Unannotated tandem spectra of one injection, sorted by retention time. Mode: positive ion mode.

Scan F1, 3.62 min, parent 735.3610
{Masse 119.0341 Int. 10.8 / Masse 146.0212 Int. 4.8 / Masse 173.0816 Int. 1.5 / Masse 186.0526 Int. 2.8 / Masse 198.0529 Int. 8.8 / Masse 199.0609 Int. 2.5 / Masse 200.0682 Int. 63.9 / Masse 201.0760 Int. 6.7 / Masse 212.0491 Int. 1.3 / Masse 212.0679 Int. 3.0 / Masse 214.0830 Int. 2.9 / Masse 283.1303 Int. 4.7 / Masse 297.1342 Int. 2.6 / Masse 299.1135 Int. 1.6 / Masse 364.1528 Int. 14.3 / Masse 378.1670 Int. 18.8 / Masse 379.1755 Int. 100.0 / Masse 380.1835 Int. 5.5}

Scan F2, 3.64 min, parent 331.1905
{Masse 66.9934 Int. 2.1 / Masse 93.0703 Int. 1.9 / Masse 107.0858 Int. 3.0 / Masse 109.1018 Int. 2.0 / Masse 147.0442 Int. 68.3 / Masse 149.0600 Int. 11.8 / Masse 161.0597 Int. 16.1 / Masse 165.0547 Int. 68.6 / Masse 167.1424 Int. 1.9 / Masse 189.0546 Int. 100.0 / Masse 201.0909 Int. 1.8 / Masse 213.0910 Int. 25.8 / Masse 231.1020 Int. 7.1 / Masse 286.2463 Int. 1.6 / Masse 313.1806 Int. 14.7}

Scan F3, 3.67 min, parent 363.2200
{Masse 55.0188 Int. 14.6 / Masse 57.0708 Int. 54.0 / Masse 69.0707 Int. 1.4 / Masse 71.0863 Int. 45.0 / Masse 73.0292 Int. 84.1 / Masse 77.0062 Int. 2.8 / Masse 85.1018 Int. 27.2 / Masse 99.1177 Int. 1.2 / Masse 105.0010 Int. 100.0 / Masse 123.0117 Int. 1.2 / Masse 177.0218 Int. 5.5}

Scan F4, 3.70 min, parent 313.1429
{Masse 55.0552 Int. 1.2 / Masse 57.0708 Int. 3.8 / Masse 65.0391 Int. 1.2 / Masse 71.0862 Int. 1.8 / Masse 81.0709 Int. 1.2 / Masse 91.0548 Int. 100.0 / Masse 95.0861 Int. 2.0 / Masse 97.0880 Int. 1.1 / Masse 98.9844 Int. 2.0 / Masse 109.1014 Int. 1.0 / Masse 130.9378 Int. 1.3 / Masse 135.0442 Int. 1.4 / Masse 147.0445 Int. 1.1 / Masse 149.0233 Int. 34.9 / Masse 189.0550 Int. 1.5 / Masse 211.1479 Int. 1.4 / Masse 253.1948 Int. 2.5 / Masse 313.1409 Int. 21.0}

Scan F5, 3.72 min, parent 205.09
{Masse 57.0708 Int. 10.5 / Masse 93.0702 Int. 2.2 / Masse 95.0861 Int. 1.4 / Masse 109.1015 Int. 1.2 / Masse 113.9638 Int. 5.2 / Masse 121.0286 Int. 2.1 / Masse 121.0651 Int. 1.1 / Masse 121.1014 Int. 2.9 / Masse 131.0857 Int. 1.2 / Masse 131.9744 Int. 1.5 / Masse 135.1169 Int. 1.3 / Masse 149.0234 Int. 100.0 / Masse 149.1324 Int. 1.8 / Masse 159.0802 Int. 3.0 / Masse 163.0389 Int. 1.1 / Masse 169.0652 Int. 1.2 / Masse 187.0754 Int. 8.8}

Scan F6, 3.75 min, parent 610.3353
{Masse 76.1007 Int. 3.8 / Masse 95.0586 Int. 4.3 / Masse 100.0199 Int. 3.9 / Masse 136.0367 Int. 16.8 / Masse 200.0680 Int. 63.8 / Masse 201.0753 Int. 16.7 / Masse 202.0474 Int. 35.3 / Masse 202.0835 Int. 4.6 / Masse 216.0637 Int. 5.6 / Masse 257.1508 Int. 20.2 / Masse 288.1208 Int. 4.4 / Masse 325.1409 Int. 18.6 / Masse 352.1871 Int. 7.4 / Masse 353.1719 Int. 6.0 / Masse 368.1830 Int. 6.5 / Masse 378.1679 Int. 27.6 / Masse 396.1785 Int. 100.0 / Masse 610.3344 Int. 34.7}

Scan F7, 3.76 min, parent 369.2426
{Masse 55.0187 Int. 3.2 / Masse 70.0502 Int. 2.3 / Masse 71.0863 Int. 100.0 / Masse 81.0706 Int. 2.9 / Masse 99.0810 Int. 37.6 / Masse 145.0647 Int. 10.5 / Masse 183.0801 Int. 3.4 / Masse 185.0956 Int. 2.6 / Masse 198.8792 Int. 2.6 / Masse 255.1379 Int. 28.0 / Masse 271.1699 Int. 17.7 / Masse 303.7000 Int. 2.4}

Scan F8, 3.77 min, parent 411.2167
{Masse 69.0342 Int. 4.5 / Masse 85.0288 Int. 1.2 / Masse 153.0546 Int. 33.5 / Masse 175.1120 Int. 1.2 / Masse 203.1066 Int. 26.8 / Masse 204.1144 Int. 1.3 / Masse 259.1693 Int. 100.0}

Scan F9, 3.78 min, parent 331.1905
{Masse 65.9714 Int. 5.7 / Masse 81.0705 Int. 1.8 / Masse 107.0859 Int. 3.7 / Masse 147.0441 Int. 76.8 / Masse 149.0598 Int. 13.8 / Masse 161.0598 Int. 14.3 / Masse 165.0547 Int. 60.3 / Masse 167.1432 Int. 1.8 / Masse 187.1120 Int. 2.3 / Masse 188.1147 Int. 2.3 / Masse 189.0546 Int. 100.0 / Masse 189.1183 Int. 2.2 / Masse 191.0701 Int. 2.1 / Masse 213.0910 Int. 32.2 / Masse 217.0859 Int. 5.1 / Masse 231.1013 Int. 8.7 / Masse 295.1698 Int. 1.4 / Masse 313.1798 Int. 13.9}

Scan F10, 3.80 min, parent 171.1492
{Masse 55.0551 Int. 4.9 / Masse 72.0451 Int. 66.4 / Masse 83.0862 Int. 17.0 / Masse 89.0715 Int. 100.0 / Masse 171.1491 Int. 89.5}

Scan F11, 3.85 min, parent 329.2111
{Masse 139.0384 Int. 1.4 / Masse 171.0804 Int. 2.7 / Masse 187.1118 Int. 100.0 / Masse 199.1114 Int. 3.0 / Masse 209.1324 Int. 1.5 / Masse 213.1278 Int. 12.5 / Masse 227.1433 Int. 10.9 / Masse 269.1892 Int. 6.6 / Masse 304.8830 Int. 1.4}

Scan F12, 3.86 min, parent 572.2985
{Masse 66.9934 Int. 7.1 / Masse 66.9977 Int. 4.8 / Masse 200.0683 Int. 28.7 / Masse 215.1280 Int. 25.6 / Masse 216.0634 Int. 23.7 / Masse 252.0998 Int. 6.2 / Masse 257.1508 Int. 45.1 / Masse 283.1306 Int. 6.6 / Masse 283.2638 Int. 42.5 / Masse 294.1096 Int. 10.3 / Masse 325.1417 Int. 6.6 / Masse 368.1825 Int. 21.8 / Masse 379.1743 Int. 28.3 / Masse 394.3713 Int. 5.9 / Masse 396.1788 Int. 100.0 / Masse 490.9270 Int. 7.2}

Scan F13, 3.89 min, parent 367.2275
{Masse 53.0030 Int. 1.6 / Masse 57.0708 Int. 1.4 / Masse 71.0863 Int. 100.0 / Masse 81.0703 Int. 1.2 / Masse 99.0810 Int. 54.8 / Masse 167.0860 Int. 1.9 / Masse 183.0806 Int. 1.2 / Masse 194.0727 Int. 4.7 / Masse 195.0806 Int. 42.4 / Masse 209.0960 Int. 13.3 / Masse 213.0910 Int. 5.4 / Masse 225.0914 Int. 4.2 / Masse 227.1078 Int. 1.1 / Masse 251.1431 Int. 10.8 / Masse 269.1533 Int. 22.4 / Masse 307.1695 Int. 11.5}

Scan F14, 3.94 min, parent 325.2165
{Masse 55.0550 Int. 20.7 / Masse 57.0708 Int. 9.2 / Masse 69.0707 Int. 9.6 / Masse 157.0648 Int. 100.0 / Masse 171.0802 Int. 44.5 / Masse 183.0800 Int. 34.8 / Masse 195.0805 Int. 32.9 / Masse 197.0961 Int. 9.1 / Masse 199.0748 Int. 8.5 / Masse 209.0964 Int. 14.1 / Masse 211.1131 Int. 8.1 / Masse 213.1277 Int. 92.6 / Masse 223.1123 Int. 8.5 / Masse 237.1273 Int. 18.8 / Masse 241.1588 Int. 23.6 / Masse 251.1430 Int. 25.7 / Masse 265.1597 Int. 15.6 / Masse 325.2156 Int. 21.7}

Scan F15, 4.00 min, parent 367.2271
{Masse 53.0030 Int. 1.5 / Masse 71.0863 Int. 100.0 / Masse 81.0706 Int. 1.4 / Masse 99.0809 Int. 56.3 / Masse 167.0852 Int. 2.5 / Masse 194.0724 Int. 5.1 / Masse 195.0804 Int. 40.9 / Masse 209.0960 Int. 14.4 / Masse 212.0834 Int. 1.9 / Masse 213.0911 Int. 6.4 / Masse 225.0909 Int. 3.0 / Masse 227.1065 Int. 3.8 / Masse 251.1428 Int. 11.0 / Masse 269.1536 Int. 28.9 / Masse 307.1691 Int. 12.5}

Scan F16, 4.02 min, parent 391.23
{Masse 57.0707 Int. 10.1 / Masse 71.0863 Int. 13.5 / Masse 149.0234 Int. 100.0 / Masse 167.0340 Int. 2.5}

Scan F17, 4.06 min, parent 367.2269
{Masse 57.0707 Int. 2.4 / Masse 71.0863 Int. 100.0 / Masse 92.0257 Int. 1.9 / Masse 99.0810 Int. 53.0 / Masse 167.0848 Int. 2.6 / Masse 194.0733 Int. 3.3 / Masse 195.0803 Int. 41.1 / Masse 197.0596 Int. 50.2 / Masse 209.0958 Int. 10.7 / Masse 213.0913 Int. 2.7 / Masse 227.1073 Int. 2.8 / Masse 244.8215 Int. 2.2 / Masse 251.1427 Int. 9.4 / Masse 269.1534 Int. 24.8 / Masse 307.1708 Int. 9.2}

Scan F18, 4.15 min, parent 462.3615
{Masse 55.0187 Int. 65.7 / Masse 89.0061 Int. 10.8 / Masse 115.0213 Int. 37.0 / Masse 143.0162 Int. 100.0 / Masse 205.8258 Int. 5.5 / Masse 258.2526 Int. 5.6 / Masse 356.7428 Int. 5.7 / Masse 359.0272 Int. 5.9 / Masse 422.1468 Int. 6.6}

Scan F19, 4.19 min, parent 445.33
{Masse 55.0187 Int. 100.0 / Masse 71.0863 Int. 6.0 / Masse 73.0292 Int. 3.4 / Masse 73.0475 Int. 23.8 / Masse 89.0062 Int. 17.5 / Masse 91.0580 Int. 41.6 / Masse 99.0808 Int. 3.1 / Masse 101.0883 Int. 2.6 / Masse 115.0213 Int. 43.6 / Masse 143.0161 Int. 90.3 / Masse 149.0452 Int. 3.8 / Masse 167.0560 Int. 20.2 / Masse 282.1052 Int. 3.3 / Masse 342.9973 Int. 12.2 / Masse 359.0256 Int. 3.7 / Masse 363.7435 Int. 3.0}

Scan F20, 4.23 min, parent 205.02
{Masse 64.0075 Int. 1.5 / Masse 67.0250 Int. 3.0 / Masse 72.9375 Int. 2.1 / Masse 85.0290 Int. 1.5 / Masse 87.0448 Int. 2.8 / Masse 113.9641 Int. 100.0 / Masse 119.0858 Int. 2.2 / Masse 131.0854 Int. 3.5 / Masse 131.9744 Int. 42.0 / Masse 149.0233 Int. 18.1 / Masse 159.0803 Int. 9.6 / Masse 163.0390 Int. 3.5 / Masse 169.0651 Int. 3.4 / Masse 187.0394 Int. 1.9 / Masse 187.0754 Int. 27.3}

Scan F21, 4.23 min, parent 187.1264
{Masse 55.9352 Int. 5.2 / Masse 76.9337 Int. 4.8 / Masse 83.0862 Int. 22.6 / Masse 88.0222 Int. 100.0 / Masse 105.9352 Int. 5.3 / Masse 116.9521 Int. 25.0 / Masse 117.9599 Int. 15.1 / Masse 118.9676 Int. 27.1 / Masse 119.9755 Int. 39.2 / Masse 128.9510 Int. 2.5 / Masse 131.0853 Int. 2.8 / Masse 134.9622 Int. 16.1 / Masse 135.9705 Int. 2.7 / Masse 141.9835 Int. 5.9 / Masse 142.0685 Int. 5.4 / Masse 155.9745 Int. 2.7 / Masse 163.9652 Int. 8.2 / Masse 187.1266 Int. 22.1}

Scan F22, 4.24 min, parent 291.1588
{Masse 72.8886 Int. 4.1 / Masse 131.0491 Int. 44.9 / Masse 161.0599 Int. 5.6 / Masse 171.0799 Int. 6.2 / Masse 173.0964 Int. 22.3 / Masse 175.0392 Int. 100.0 / Masse 185.0963 Int. 46.4 / Masse 187.0754 Int. 19.9 / Masse 187.1121 Int. 5.9 / Masse 192.9613 Int. 7.3 / Masse 201.0914 Int. 7.8 / Masse 213.0916 Int. 36.0 / Masse 227.1433 Int. 19.5 / Masse 231.1015 Int. 23.5 / Masse 246.8788 Int. 3.8 / Masse 255.1382 Int. 9.3 / Masse 273.1452 Int. 3.8}

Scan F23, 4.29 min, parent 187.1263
{Masse 55.0551 Int. 2.7 / Masse 55.9352 Int. 4.9 / Masse 59.9910 Int. 2.2 / Masse 76.9336 Int. 3.0 / Masse 83.0863 Int. 21.3 / Masse 88.0222 Int. 100.0 / Masse 105.0486 Int. 2.8 / Masse 116.9520 Int. 30.2 / Masse 117.9599 Int. 16.1 / Masse 118.9677 Int. 23.1 / Masse 119.9755 Int. 37.6 / Masse 123.9455 Int. 2.1 / Masse 134.9625 Int. 12.8 / Masse 135.9703 Int. 4.7 / Masse 141.9832 Int. 6.4 / Masse 142.0684 Int. 4.9 / Masse 163.9646 Int. 6.0 / Masse 187.1262 Int. 19.0}

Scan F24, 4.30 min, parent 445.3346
{Masse 55.0187 Int. 100.0 / Masse 73.0475 Int. 15.9 / Masse 89.0061 Int. 11.5 / Masse 91.0579 Int. 27.0 / Masse 108.1047 Int. 3.1 / Masse 115.0217 Int. 37.8 / Masse 138.0870 Int. 2.7 / Masse 143.0164 Int. 86.7 / Masse 149.0451 Int. 3.2 / Masse 167.0559 Int. 11.0 / Masse 229.1236 Int. 3.0 / Masse 342.9964 Int. 3.3 / Masse 353.2270 Int. 2.6 / Masse 359.0286 Int. 5.8 / Masse 371.2188 Int. 3.7 / Masse 376.8621 Int. 3.0 / Masse 380.6687 Int. 3.4}

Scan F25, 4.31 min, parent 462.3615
{Masse 54.0210 Int. 4.6 / Masse 55.0188 Int. 58.7 / Masse 74.0652 Int. 5.1 / Masse 115.0214 Int. 38.2 / Masse 143.0163 Int. 100.0 / Masse 223.9542 Int. 3.9 / Masse 276.1359 Int. 4.2 / Masse 347.2417 Int. 4.8}

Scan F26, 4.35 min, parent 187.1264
{Masse 55.0551 Int. 2.7 / Masse 68.9434 Int. 2.4 / Masse 76.9335 Int. 3.3 / Masse 83.0862 Int. 25.5 / Masse 88.0222 Int. 100.0 / Masse 105.0483 Int. 2.5 / Masse 116.9519 Int. 32.3 / Masse 117.9596 Int. 16.6 / Masse 118.9676 Int. 28.4 / Masse 119.9754 Int. 40.5 / Masse 131.0856 Int. 2.4 / Masse 134.9622 Int. 16.8 / Masse 135.9700 Int. 6.7 / Masse 141.9836 Int. 6.3 / Masse 142.0684 Int. 5.8 / Masse 163.9401 Int. 2.8 / Masse 163.9647 Int. 6.3 / Masse 187.1263 Int. 23.7}

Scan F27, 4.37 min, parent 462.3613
{Masse 55.0187 Int. 66.2 / Masse 66.9893 Int. 4.4 / Masse 89.0060 Int. 8.1 / Masse 113.8488 Int. 5.2 / Masse 115.0215 Int. 29.7 / Masse 119.0159 Int. 4.6 / Masse 143.0162 Int. 100.0 / Masse 149.1949 Int. 4.3 / Masse 225.0837 Int. 4.4 / Masse 353.7322 Int. 4.8}

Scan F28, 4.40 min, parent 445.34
{Masse 55.0187 Int. 100.0 / Masse 57.0707 Int. 5.3 / Masse 71.0863 Int. 3.0 / Masse 73.0475 Int. 10.9 / Masse 89.0062 Int. 15.4 / Masse 91.0577 Int. 28.0 / Masse 115.0217 Int. 37.1 / Masse 143.0162 Int. 85.7 / Masse 167.0558 Int. 15.0 / Masse 182.1476 Int. 2.7 / Masse 192.8608 Int. 3.0 / Masse 225.0425 Int. 5.9 / Masse 359.0285 Int. 5.2 / Masse 399.3572 Int. 3.7 / Masse 420.6964 Int. 3.3}

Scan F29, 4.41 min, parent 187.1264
{Masse 55.9353 Int. 6.0 / Masse 76.9337 Int. 5.1 / Masse 83.0862 Int. 21.4 / Masse 88.0221 Int. 100.0 / Masse 105.9356 Int. 2.4 / Masse 116.9520 Int. 31.8 / Masse 117.9597 Int. 19.2 / Masse 118.9676 Int. 32.1 / Masse 119.9754 Int. 52.1 / Masse 128.9508 Int. 3.2 / Masse 131.0855 Int. 3.1 / Masse 134.9623 Int. 18.6 / Masse 135.9700 Int. 6.0 / Masse 141.9830 Int. 5.1 / Masse 142.9914 Int. 2.2 / Masse 163.9404 Int. 3.2 / Masse 163.9650 Int. 6.5 / Masse 187.1264 Int. 24.2}

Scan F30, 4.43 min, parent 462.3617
{Masse 55.0188 Int. 79.2 / Masse 89.0061 Int. 13.3 / Masse 91.9411 Int. 5.1 / Masse 115.0216 Int. 48.5 / Masse 137.0905 Int. 4.6 / Masse 143.0163 Int. 100.0 / Masse 213.2544 Int. 5.9 / Masse 406.2846 Int. 4.9}

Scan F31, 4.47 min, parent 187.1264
{Masse 55.0549 Int. 2.4 / Masse 55.9352 Int. 3.3 / Masse 76.9336 Int. 7.4 / Masse 83.0862 Int. 24.6 / Masse 88.0221 Int. 100.0 / Masse 105.9349 Int. 2.3 / Masse 116.9520 Int. 33.1 / Masse 117.9598 Int. 22.6 / Masse 118.9675 Int. 40.4 / Masse 119.9754 Int. 52.1 / Masse 131.0854 Int. 3.4 / Masse 134.9624 Int. 20.1 / Masse 135.9700 Int. 7.8 / Masse 141.9836 Int. 3.3 / Masse 142.0684 Int. 5.8 / Masse 155.9749 Int. 2.1 / Masse 163.9652 Int. 8.7 / Masse 187.1267 Int. 25.3}

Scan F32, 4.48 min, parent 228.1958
{Masse 55.0551 Int. 20.1 / Masse 67.0551 Int. 31.2 / Masse 69.0706 Int. 22.0 / Masse 81.0705 Int. 42.7 / Masse 83.0862 Int. 43.6 / Masse 93.0703 Int. 13.0 / Masse 95.0861 Int. 100.0 / Masse 97.0652 Int. 7.7 / Masse 97.1017 Int. 24.3 / Masse 109.1015 Int. 56.7 / Masse 111.0805 Int. 9.2 / Masse 119.0858 Int. 17.4 / Masse 121.1016 Int. 8.4 / Masse 123.1174 Int. 7.9 / Masse 133.1016 Int. 23.1 / Masse 137.0960 Int. 8.4 / Masse 147.1165 Int. 8.4 / Masse 175.1488 Int. 24.5}

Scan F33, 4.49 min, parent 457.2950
{Masse 57.0707 Int. 4.6 / Masse 108.8748 Int. 1.1 / Masse 233.1535 Int. 10.0 / Masse 277.1435 Int. 100.0 / Masse 411.2892 Int. 23.2}

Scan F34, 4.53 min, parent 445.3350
{Masse 55.0187 Int. 100.0 / Masse 58.0374 Int. 2.1 / Masse 58.9316 Int. 2.2 / Masse 65.0577 Int. 2.2 / Masse 66.9899 Int. 2.2 / Masse 73.0290 Int. 3.9 / Masse 73.0475 Int. 15.0 / Masse 88.9722 Int. 2.3 / Masse 89.0060 Int. 20.6 / Masse 91.0579 Int. 23.1 / Masse 108.9475 Int. 2.3 / Masse 115.0215 Int. 36.9 / Masse 143.0163 Int. 77.7 / Masse 149.0450 Int. 3.6 / Masse 167.0555 Int. 10.3 / Masse 225.0422 Int. 4.6 / Masse 307.8943 Int. 2.1 / Masse 359.0293 Int. 4.6}

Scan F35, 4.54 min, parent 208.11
{Masse 107.0496 Int. 6.0 / Masse 108.0528 Int. 8.3 / Masse 115.9643 Int. 3.2 / Masse 118.0723 Int. 1.7 / Masse 122.1048 Int. 1.6 / Masse 134.0681 Int. 2.1 / Masse 134.1048 Int. 2.0 / Masse 147.0446 Int. 6.4 / Masse 148.0476 Int. 21.4 / Masse 149.0596 Int. 3.0 / Masse 151.0393 Int. 19.1 / Masse 152.0424 Int. 37.9 / Masse 161.0967 Int. 11.3 / Masse 162.0996 Int. 100.0 / Masse 164.1154 Int. 2.5 / Masse 172.0846 Int. 2.2 / Masse 174.1103 Int. 1.9 / Masse 190.0946 Int. 44.0}

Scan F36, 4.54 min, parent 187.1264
{Masse 55.0551 Int. 2.9 / Masse 55.9351 Int. 2.3 / Masse 76.9335 Int. 7.4 / Masse 83.0862 Int. 25.9 / Masse 88.0222 Int. 100.0 / Masse 100.9574 Int. 1.9 / Masse 105.0485 Int. 3.0 / Masse 116.9520 Int. 39.2 / Masse 117.9599 Int. 28.0 / Masse 118.9675 Int. 34.6 / Masse 119.9755 Int. 57.2 / Masse 134.9623 Int. 21.9 / Masse 135.9701 Int. 3.3 / Masse 141.9835 Int. 7.2 / Masse 142.0681 Int. 1.9 / Masse 145.9543 Int. 2.1 / Masse 163.9650 Int. 10.1 / Masse 187.1263 Int. 23.2}

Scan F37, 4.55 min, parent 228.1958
{Masse 55.0550 Int. 17.1 / Masse 57.0708 Int. 4.4 / Masse 67.0548 Int. 29.9 / Masse 69.0706 Int. 14.9 / Masse 71.0498 Int. 5.8 / Masse 81.0706 Int. 38.6 / Masse 83.0862 Int. 42.3 / Masse 88.0761 Int. 5.4 / Masse 93.0707 Int. 4.8 / Masse 95.0861 Int. 100.0 / Masse 97.0650 Int. 6.0 / Masse 97.1014 Int. 22.6 / Masse 107.0857 Int. 6.6 / Masse 109.1016 Int. 56.7 / Masse 119.0856 Int. 7.4 / Masse 133.1008 Int. 11.9 / Masse 147.1169 Int. 7.3 / Masse 175.1482 Int. 20.0}

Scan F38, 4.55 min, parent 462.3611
{Masse 55.0188 Int. 50.7 / Masse 89.0060 Int. 17.5 / Masse 115.0215 Int. 21.8 / Masse 143.0162 Int. 100.0}

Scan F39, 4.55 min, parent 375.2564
{Masse 55.0188 Int. 73.7 / Masse 57.0707 Int. 47.5 / Masse 66.9938 Int. 4.2 / Masse 66.9976 Int. 4.6 / Masse 71.0863 Int. 30.3 / Masse 85.1017 Int. 15.7 / Masse 89.0061 Int. 8.0 / Masse 115.0216 Int. 30.1 / Masse 143.0163 Int. 100.0 / Masse 192.0072 Int. 3.4}

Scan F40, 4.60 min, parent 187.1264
{Masse 55.9353 Int. 2.4 / Masse 76.9337 Int. 8.8 / Masse 83.0862 Int. 25.1 / Masse 88.0222 Int. 100.0 / Masse 100.9574 Int. 2.1 / Masse 105.0484 Int. 2.8 / Masse 105.9353 Int. 2.6 / Masse 116.9520 Int. 47.8 / Masse 117.9599 Int. 27.3 / Masse 118.9676 Int. 46.2 / Masse 119.9754 Int. 55.9 / Masse 134.9625 Int. 22.5 / Masse 135.9704 Int. 8.9 / Masse 141.9829 Int. 9.7 / Masse 142.0683 Int. 2.7 / Masse 163.9404 Int. 2.3 / Masse 163.9651 Int. 7.9 / Masse 187.1266 Int. 24.3}

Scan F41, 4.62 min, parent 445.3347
{Masse 55.0187 Int. 100.0 / Masse 57.0705 Int. 3.3 / Masse 63.0676 Int. 3.6 / Masse 66.9907 Int. 3.3 / Masse 66.9949 Int. 3.2 / Masse 73.0474 Int. 19.1 / Masse 89.0060 Int. 21.7 / Masse 91.0578 Int. 19.3 / Masse 115.0216 Int. 41.4 / Masse 119.0173 Int. 3.6 / Masse 143.0162 Int. 83.7 / Masse 143.9645 Int. 2.9 / Masse 167.0555 Int. 13.5 / Masse 260.7543 Int. 3.0 / Masse 307.8001 Int. 3.0 / Masse 359.0283 Int. 14.1}

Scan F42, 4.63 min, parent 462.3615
{Masse 55.0187 Int. 70.4 / Masse 66.9909 Int. 6.3 / Masse 66.9956 Int. 6.4 / Masse 89.0062 Int. 11.7 / Masse 115.0216 Int. 23.1 / Masse 137.0845 Int. 5.0 / Masse 143.0163 Int. 100.0 / Masse 380.8342 Int. 5.3 / Masse 439.4672 Int. 6.0}

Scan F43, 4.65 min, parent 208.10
{Masse 107.0496 Int. 3.7 / Masse 108.0529 Int. 7.5 / Masse 115.9645 Int. 9.4 / Masse 120.0814 Int. 2.0 / Masse 133.9751 Int. 1.8 / Masse 134.0679 Int. 3.7 / Masse 134.1046 Int. 2.8 / Masse 147.0445 Int. 8.2 / Masse 148.0472 Int. 19.6 / Masse 148.0842 Int. 2.9 / Masse 149.0597 Int. 2.7 / Masse 151.0388 Int. 22.7 / Masse 151.1856 Int. 1.8 / Masse 152.0424 Int. 38.4 / Masse 161.0965 Int. 7.2 / Masse 162.0995 Int. 100.0 / Masse 164.1152 Int. 2.5 / Masse 190.0946 Int. 40.1}

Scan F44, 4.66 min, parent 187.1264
{Masse 55.9352 Int. 2.1 / Masse 59.9912 Int. 2.1 / Masse 76.9336 Int. 6.5 / Masse 83.0863 Int. 21.1 / Masse 88.0222 Int. 100.0 / Masse 90.9482 Int. 2.0 / Masse 116.9520 Int. 41.1 / Masse 117.9599 Int. 24.6 / Masse 118.9676 Int. 50.1 / Masse 119.9754 Int. 63.2 / Masse 134.9624 Int. 25.0 / Masse 135.9700 Int. 7.7 / Masse 141.9835 Int. 9.0 / Masse 142.0681 Int. 2.6 / Masse 142.9909 Int. 2.2 / Masse 155.9748 Int. 2.3 / Masse 163.9654 Int. 10.1 / Masse 187.1264 Int. 23.7}

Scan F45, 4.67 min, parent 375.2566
{Masse 55.0187 Int. 100.0 / Masse 57.0708 Int. 28.8 / Masse 67.0820 Int. 4.2 / Masse 71.0863 Int. 26.3 / Masse 73.0291 Int. 4.1 / Masse 80.0050 Int. 4.0 / Masse 85.1018 Int. 9.1 / Masse 89.0062 Int. 23.9 / Masse 115.0217 Int. 38.0 / Masse 132.0818 Int. 3.7 / Masse 143.0163 Int. 93.4 / Masse 167.9012 Int. 4.4 / Masse 206.9760 Int. 3.5 / Masse 256.2366 Int. 4.0 / Masse 281.0149 Int. 3.8 / Masse 287.9068 Int. 4.0}

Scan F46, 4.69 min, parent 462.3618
{Masse 55.0187 Int. 69.6 / Masse 58.0055 Int. 5.2 / Masse 71.0863 Int. 5.7 / Masse 89.0062 Int. 20.8 / Masse 91.0581 Int. 5.3 / Masse 115.0211 Int. 29.3 / Masse 143.0161 Int. 100.0 / Masse 345.8231 Int. 5.8}

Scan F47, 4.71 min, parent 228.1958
{Masse 55.0550 Int. 8.2 / Masse 57.0708 Int. 6.1 / Masse 60.0451 Int. 7.7 / Masse 67.0550 Int. 22.2 / Masse 69.0705 Int. 25.7 / Masse 71.0862 Int. 6.0 / Masse 81.0706 Int. 44.1 / Masse 83.0861 Int. 44.0 / Masse 93.0703 Int. 9.5 / Masse 95.0861 Int. 100.0 / Masse 97.1013 Int. 24.0 / Masse 109.1017 Int. 62.0 / Masse 111.0809 Int. 5.8 / Masse 119.0856 Int. 15.2 / Masse 123.1168 Int. 8.3 / Masse 133.1014 Int. 16.1 / Masse 147.1169 Int. 7.3 / Masse 175.1483 Int. 22.5}

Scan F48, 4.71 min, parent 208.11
{Masse 95.0667 Int. 2.6 / Masse 107.0498 Int. 5.0 / Masse 108.0531 Int. 8.3 / Masse 114.0564 Int. 2.5 / Masse 115.9643 Int. 9.9 / Masse 133.9745 Int. 2.9 / Masse 134.0692 Int. 4.2 / Masse 134.1046 Int. 3.3 / Masse 147.0436 Int. 5.1 / Masse 148.0482 Int. 18.6 / Masse 148.0835 Int. 4.0 / Masse 149.0603 Int. 3.1 / Masse 151.0388 Int. 15.5 / Masse 152.0425 Int. 43.5 / Masse 161.0960 Int. 9.2 / Masse 162.0995 Int. 100.0 / Masse 174.1115 Int. 3.5 / Masse 190.0948 Int. 42.3}

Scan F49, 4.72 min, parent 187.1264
{Masse 55.9353 Int. 2.5 / Masse 76.9339 Int. 9.1 / Masse 83.0863 Int. 18.0 / Masse 88.0222 Int. 100.0 / Masse 104.9522 Int. 3.0 / Masse 105.0485 Int. 2.3 / Masse 105.9349 Int. 2.4 / Masse 116.9521 Int. 45.8 / Masse 117.9598 Int. 24.3 / Masse 118.9676 Int. 43.4 / Masse 119.9755 Int. 59.8 / Masse 134.9622 Int. 18.0 / Masse 135.9698 Int. 7.8 / Masse 141.9834 Int. 6.2 / Masse 142.0695 Int. 4.7 / Masse 145.9545 Int. 2.9 / Masse 163.9654 Int. 8.5 / Masse 187.1264 Int. 19.6}

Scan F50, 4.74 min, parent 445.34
{Masse 55.0187 Int. 100.0 / Masse 66.9893 Int. 3.2 / Masse 66.9978 Int. 3.5 / Masse 73.0475 Int. 17.2 / Masse 85.0594 Int. 2.8 / Masse 89.0062 Int. 17.7 / Masse 91.0580 Int. 21.6 / Masse 115.0216 Int. 41.1 / Masse 119.0162 Int. 3.9 / Masse 143.0163 Int. 93.2 / Masse 165.8755 Int. 3.4 / Masse 167.0554 Int. 7.0 / Masse 225.0432 Int. 4.8 / Masse 258.2284 Int. 2.8 / Masse 359.0304 Int. 4.6 / Masse 359.1754 Int. 2.8}

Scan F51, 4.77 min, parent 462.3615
{Masse 55.0188 Int. 56.9 / Masse 58.9750 Int. 4.1 / Masse 66.9898 Int. 4.6 / Masse 89.0061 Int. 8.9 / Masse 115.0214 Int. 24.0 / Masse 143.0163 Int. 100.0 / Masse 149.0744 Int. 4.5 / Masse 150.1555 Int. 4.1 / Masse 448.5403 Int. 4.7}

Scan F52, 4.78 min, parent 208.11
{Masse 67.0551 Int. 2.2 / Masse 107.0495 Int. 3.6 / Masse 108.0530 Int. 9.1 / Masse 115.9642 Int. 9.4 / Masse 116.9682 Int. 2.5 / Masse 134.0683 Int. 3.6 / Masse 134.1052 Int. 2.5 / Masse 146.0690 Int. 2.7 / Masse 147.0441 Int. 4.9 / Masse 148.0473 Int. 17.3 / Masse 151.0390 Int. 19.4 / Masse 152.0425 Int. 31.9 / Masse 161.0964 Int. 10.7 / Masse 162.0995 Int. 100.0 / Masse 186.0688 Int. 1.9 / Masse 190.0945 Int. 42.9}

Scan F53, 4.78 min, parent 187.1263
{Masse 55.9353 Int. 2.6 / Masse 76.9335 Int. 7.6 / Masse 83.0862 Int. 21.7 / Masse 88.0222 Int. 100.0 / Masse 94.9441 Int. 2.4 / Masse 100.9573 Int. 2.9 / Masse 105.0488 Int. 2.2 / Masse 116.9520 Int. 51.9 / Masse 117.9599 Int. 24.1 / Masse 118.9677 Int. 48.6 / Masse 119.9754 Int. 70.4 / Masse 134.9624 Int. 26.6 / Masse 135.9699 Int. 7.4 / Masse 141.9835 Int. 8.5 / Masse 142.0687 Int. 2.4 / Masse 145.9544 Int. 2.1 / Masse 163.9650 Int. 11.8 / Masse 187.1261 Int. 23.5}

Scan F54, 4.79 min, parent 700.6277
{Masse 55.0188 Int. 100.0 / Masse 57.0706 Int. 5.9 / Masse 73.0292 Int. 5.9 / Masse 85.1019 Int. 3.9 / Masse 89.0062 Int. 72.9 / Masse 105.0007 Int. 3.9 / Masse 115.0214 Int. 48.0 / Masse 143.0165 Int. 83.0 / Masse 192.1343 Int. 4.1 / Masse 307.8734 Int. 3.9}

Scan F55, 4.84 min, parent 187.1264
{Masse 55.0550 Int. 2.9 / Masse 76.9337 Int. 7.2 / Masse 77.9416 Int. 2.0 / Masse 83.0862 Int. 22.4 / Masse 88.0222 Int. 100.0 / Masse 101.9648 Int. 3.1 / Masse 116.9521 Int. 51.7 / Masse 117.9599 Int. 29.2 / Masse 118.9676 Int. 58.4 / Masse 119.9755 Int. 71.8 / Masse 134.9624 Int. 25.6 / Masse 135.9703 Int. 8.2 / Masse 141.9834 Int. 9.8 / Masse 142.0690 Int. 2.4 / Masse 145.9548 Int. 3.3 / Masse 163.9650 Int. 9.9 / Masse 181.9778 Int. 2.1 / Masse 187.1262 Int. 24.3}

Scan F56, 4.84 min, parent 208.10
{Masse 75.9063 Int. 2.5 / Masse 107.0497 Int. 4.7 / Masse 108.0530 Int. 5.5 / Masse 115.9645 Int. 13.2 / Masse 120.0811 Int. 2.7 / Masse 134.0682 Int. 2.7 / Masse 134.1050 Int. 3.0 / Masse 147.0443 Int. 4.6 / Masse 148.0471 Int. 17.7 / Masse 148.0841 Int. 2.7 / Masse 149.0601 Int. 3.2 / Masse 151.0395 Int. 17.9 / Masse 152.0424 Int. 36.5 / Masse 160.0837 Int. 2.8 / Masse 161.0961 Int. 10.0 / Masse 162.0996 Int. 100.0 / Masse 190.0944 Int. 40.1}

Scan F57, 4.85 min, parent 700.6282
{Masse 55.0187 Int. 100.0 / Masse 57.0708 Int. 3.5 / Masse 66.0060 Int. 3.5 / Masse 73.0291 Int. 6.2 / Masse 80.9482 Int. 3.0 / Masse 85.9210 Int. 2.7 / Masse 89.0061 Int. 52.3 / Masse 105.0007 Int. 3.6 / Masse 115.0215 Int. 47.2 / Masse 143.0163 Int. 74.3 / Masse 625.9110 Int. 2.4}

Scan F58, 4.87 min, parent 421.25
{Masse 57.0705 Int. 4.6 / Masse 118.1323 Int. 2.9 / Masse 335.1661 Int. 44.3 / Masse 337.1822 Int. 68.9 / Masse 339.1984 Int. 23.5 / Masse 353.1765 Int. 15.5 / Masse 355.1926 Int. 47.3 / Masse 357.2087 Int. 100.0 / Masse 375.2193 Int. 29.1 / Masse 378.2081 Int. 4.0 / Masse 419.4196 Int. 3.0}

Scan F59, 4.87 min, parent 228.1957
{Masse 55.0551 Int. 14.2 / Masse 57.0707 Int. 7.0 / Masse 60.0450 Int. 5.4 / Masse 67.0550 Int. 37.7 / Masse 69.0705 Int. 17.3 / Masse 81.0705 Int. 37.6 / Masse 83.0861 Int. 39.5 / Masse 88.0761 Int. 6.9 / Masse 93.0705 Int. 15.1 / Masse 95.0860 Int. 100.0 / Masse 97.1017 Int. 26.8 / Masse 109.1016 Int. 57.2 / Masse 111.0807 Int. 7.7 / Masse 119.0856 Int. 6.5 / Masse 123.1166 Int. 8.5 / Masse 133.1013 Int. 18.1 / Masse 147.1173 Int. 7.6 / Masse 175.1488 Int. 33.8}

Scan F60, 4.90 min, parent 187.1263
{Masse 76.9335 Int. 11.0 / Masse 83.0861 Int. 21.6 / Masse 88.0221 Int. 100.0 / Masse 100.9573 Int. 3.8 / Masse 104.9518 Int. 1.9 / Masse 116.9521 Int. 50.4 / Masse 117.9598 Int. 35.6 / Masse 118.9676 Int. 50.9 / Masse 119.9754 Int. 75.6 / Masse 131.9746 Int. 2.0 / Masse 134.9624 Int. 33.9 / Masse 135.9698 Int. 9.0 / Masse 141.9832 Int. 8.5 / Masse 142.0686 Int. 3.0 / Masse 145.9546 Int. 3.1 / Masse 163.9403 Int. 2.5 / Masse 163.9646 Int. 8.6 / Masse 187.1264 Int. 29.2}

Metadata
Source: Penicillium sp.
Instrument: Q-Exactive Plus
Preparation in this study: Q-Exactive Plus, data-dependent MS2, positive mode.
This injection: method: Q-Exactive Plus, ddMS2, positive mode; medium: potato dextrose broth, SPE-depleted
Title: Penicillium sp SPE DepletedMedia
Repository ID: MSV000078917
